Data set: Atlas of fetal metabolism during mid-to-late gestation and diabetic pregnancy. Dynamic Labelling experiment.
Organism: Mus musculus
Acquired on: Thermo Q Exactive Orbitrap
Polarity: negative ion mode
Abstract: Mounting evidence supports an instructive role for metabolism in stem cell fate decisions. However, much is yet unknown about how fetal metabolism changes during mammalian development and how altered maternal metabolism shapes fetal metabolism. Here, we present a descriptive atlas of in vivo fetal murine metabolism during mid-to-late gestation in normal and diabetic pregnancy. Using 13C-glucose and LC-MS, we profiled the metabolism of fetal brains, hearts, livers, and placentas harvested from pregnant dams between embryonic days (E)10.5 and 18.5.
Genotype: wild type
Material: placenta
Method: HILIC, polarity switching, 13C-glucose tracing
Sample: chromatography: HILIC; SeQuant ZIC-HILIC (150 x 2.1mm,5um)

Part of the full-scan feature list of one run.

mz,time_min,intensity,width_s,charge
240.8699,5.64,1.1e4,23,-
232.9237,5.70,1.8e5,39,-
208.9336,5.70,1.6e5,32,-
207.0499,5.70,1.4e5,16,-
187.0964,5.70,1.3e5,19,-
210.9306,5.70,6.7e4,32,-
258.1816,5.70,5.1e4,23,-
338.1084,5.70,4.8e4,13,-
290.0875,5.70,4.5e4,19,-
272.8826,5.70,4.4e4,46,-
166.0459,5.70,3.4e4,50,-
286.1878,5.70,3.2e4,20,-
210.0600,5.70,3.1e4,13,-
328.9242,5.70,3.0e4,63,-
188.9383,5.70,2.6e4,46,-
202.0712,5.70,2.4e4,47,-
179.0339,5.70,2.3e4,16,-
272.0181,5.70,2.2e4,50,-
204.9121,5.70,2.2e4,50,-
292.8908,5.70,2.2e4,63,-
380.9044,5.70,2.1e4,56,-
127.0024,5.70,2.0e4,19,-
316.8788,5.70,1.7e4,19,-
312.9074,5.70,1.6e4,22,-
234.9206,5.70,1.6e4,50,-
242.9603,5.70,9.8e3,34,-
246.0564,5.75,1.4e5,29,1
224.0119,5.75,5.3e4,29,-
166.0473,5.75,3.0e4,22,-
233.9233,5.75,2.2e4,56,-
152.0009,5.75,2.1e4,26,-
179.0549,5.81,2.3e5,16,-
194.9047,5.81,2.1e5,59,-
433.1928,5.81,1.6e5,22,1
208.9920,5.81,8.6e4,16,-
134.8933,5.81,7.3e4,13,-
196.0639,5.81,6.8e4,32,-
376.1173,5.81,5.6e4,16,-
172.0134,5.81,5.4e4,13,-
286.9697,5.81,5.3e4,16,-
325.1430,5.81,5.1e4,16,-
258.0742,5.81,3.6e4,16,-
322.0957,5.81,3.3e4,13,-
226.0113,5.81,3.0e4,29,-
417.1789,5.81,2.3e4,26,-
227.0558,5.81,1.8e4,19,-
392.1670,5.81,1.7e4,16,-
240.0539,5.81,1.6e4,13,-
216.0980,5.86,2.0e5,16,-
206.0659,5.86,1.6e5,16,-
149.0441,5.86,1.2e5,16,-
304.0655,5.86,1.0e5,19,-
333.0113,5.86,7.5e4,16,-
265.0731,5.86,7.1e4,13,-
311.1145,5.86,5.9e4,13,-
493.1706,5.86,5.8e4,16,-
178.0709,5.86,5.1e4,16,-
461.1586,5.86,2.1e4,87,-
464.0339,5.86,2.0e4,13,-
254.0148,5.86,1.8e4,35,-
209.9332,5.86,1.7e4,22,-
210.9816,5.86,1.4e4,22,-
146.0445,5.91,6.8e4,37,-
142.0496,5.91,6.0e4,31,-
211.0826,5.91,3.6e4,16,-
114.0504,5.91,3.4e4,13,-
114.0581,5.91,3.0e4,13,-
209.0895,5.91,2.8e4,29,-
302.1349,5.91,2.0e4,16,-
177.0393,5.91,2.0e4,16,-
117.9272,5.91,1.8e4,75,-
369.1089,5.97,1.1e5,13,1
242.0401,5.97,9.1e4,13,-
336.0319,5.97,8.4e4,13,-
189.0029,5.97,7.4e4,62,-
238.0242,5.97,7.4e4,13,-
406.9011,5.97,4.0e4,42,-
195.9047,5.97,3.2e4,42,-
215.1026,5.97,3.1e4,19,-
243.0865,5.97,2.2e4,150,-
411.0885,5.97,1.9e4,26,-
245.0423,6.02,1.5e5,16,-
163.0387,6.02,1.0e5,16,-
391.5701,6.02,5.9e4,13,-
342.1330,6.02,5.7e4,16,-
119.0488,6.02,5.3e4,13,-
172.9914,6.02,2.8e4,46,-
96.9587,6.02,1.7e4,66,-
250.9468,6.02,1.5e4,26,-
124.0390,6.02,1.3e4,46,-
205.0818,6.07,1.9e5,22,-
239.0026,6.07,1.8e5,13,-
124.0060,6.07,9.0e4,22,-
246.1087,6.07,6.4e4,22,-
144.0652,6.07,5.7e4,22,-
171.0762,6.07,5.5e4,25,-
217.1183,6.07,4.6e4,13,-
193.0706,6.07,4.1e4,16,-
343.0625,6.07,2.7e4,35,-
161.0555,6.07,2.4e4,16,-
237.0903,6.07,1.6e4,27,-
256.1182,6.07,1.5e4,13,-
141.0655,6.12,2.1e5,16,-
290.0672,6.12,1.2e5,10,-
209.0655,6.12,4.2e4,16,-
150.0158,6.12,3.2e4,18,-
159.0761,6.18,1.9e5,12,-
181.0469,6.18,1.7e5,18,-
141.0155,6.18,1.7e5,24,-
327.1586,6.18,1.6e5,24,1
132.0288,6.18,1.1e5,16,-
137.0351,6.18,8.5e4,12,-
185.0055,6.18,8.4e4,20,-
312.1114,6.18,7.3e4,20,-
220.0815,6.18,7.2e4,21,-
277.0855,6.18,6.2e4,12,-
97.0257,6.18,4.9e4,20,-
137.0569,6.18,4.8e4,18,-
135.0221,6.18,4.8e4,27,-
216.0868,6.18,3.3e4,27,-
112.0390,6.18,2.7e4,292,-
330.2026,6.18,2.4e4,12,-
242.1135,6.18,2.3e4,12,-
130.0496,6.23,2.0e5,14,-
118.0495,6.23,1.7e5,18,-
241.0932,6.23,1.6e5,14,-
745.4430,6.23,1.5e5,12,1
145.0604,6.23,1.5e5,14,-
204.0866,6.23,1.4e5,14,-
349.1605,6.23,1.3e5,14,-
866.5155,6.23,1.2e5,12,1
116.0339,6.23,1.2e5,18,-
190.0708,6.23,1.1e5,12,-
154.0608,6.23,1.1e5,24,-
864.5370,6.23,9.8e4,14,-
383.2022,6.23,9.1e4,14,-
282.0327,6.23,8.8e4,14,-
206.0295,6.23,6.2e4,27,-
132.0652,6.23,5.6e4,15,-
172.0965,6.23,5.5e4,18,-
88.0026,6.23,4.5e4,24,-
244.1180,6.23,4.2e4,18,-
256.0851,6.23,4.1e4,18,-
163.9848,6.23,4.1e4,12,-
343.1133,6.23,4.1e4,12,-
378.1029,6.23,3.4e4,15,-
258.1337,6.23,3.3e4,14,-
198.9907,6.23,3.3e4,12,-
184.1078,6.23,3.1e4,18,-
162.0395,6.23,1.8e4,31,-
192.1017,6.23,1.6e4,14,-
207.1379,6.23,1.3e4,18,-
128.0703,6.27,2.2e5,14,-
206.1022,6.27,2.1e5,14,-
133.0129,6.27,1.8e5,23,-
582.3588,6.27,1.7e5,14,1
703.4327,6.27,1.6e5,14,1
260.1496,6.27,1.5e5,11,-
421.2543,6.27,1.1e5,14,-
202.0822,6.27,1.0e5,14,-
160.0601,6.27,1.0e5,11,-
743.4638,6.27,8.0e4,11,-
101.0269,6.27,7.8e4,11,-
124.9866,6.27,7.3e4,17,-
381.2229,6.27,6.1e4,11,-
528.3124,6.27,5.7e4,11,-
348.0859,6.27,5.5e4,11,-
290.0875,6.27,5.4e4,14,-
367.1038,6.27,5.2e4,14,-
201.0869,6.27,4.1e4,15,-
862.5580,6.27,4.0e4,11,-
101.0186,6.27,3.8e4,12,-
183.0262,6.27,3.5e4,20,-
174.0758,6.27,3.0e4,30,-
175.0601,6.27,3.0e4,17,-
247.0926,6.27,2.5e4,21,-
211.0384,6.27,2.5e4,11,-
122.0709,6.27,2.0e4,12,-
96.9835,6.27,1.7e4,140,-
239.0588,6.27,1.7e4,23,-
110.0710,6.27,1.6e4,14,-
224.0821,6.27,1.6e4,24,-
125.0230,6.27,1.5e4,43,-
182.9873,6.27,1.5e4,21,-
210.0794,6.27,1.3e4,18,-
183.1014,6.27,1.3e4,27,-
131.0812,6.32,1.1e5,11,-
540.3485,6.32,8.4e4,14,-
100.0390,6.32,7.2e4,14,-
243.0612,6.32,6.9e4,14,-
701.4533,6.32,6.7e4,11,-
242.0210,6.32,5.8e4,11,-
240.0231,6.32,5.6e4,11,-
342.1183,6.32,4.3e4,11,-
223.0578,6.32,3.4e4,14,-
253.0921,6.32,3.2e4,14,-
201.1234,6.32,3.0e4,11,-
178.8140,6.32,2.0e4,11,-
384.1629,6.32,1.7e4,14,-
94.9761,6.32,1.5e4,80,-
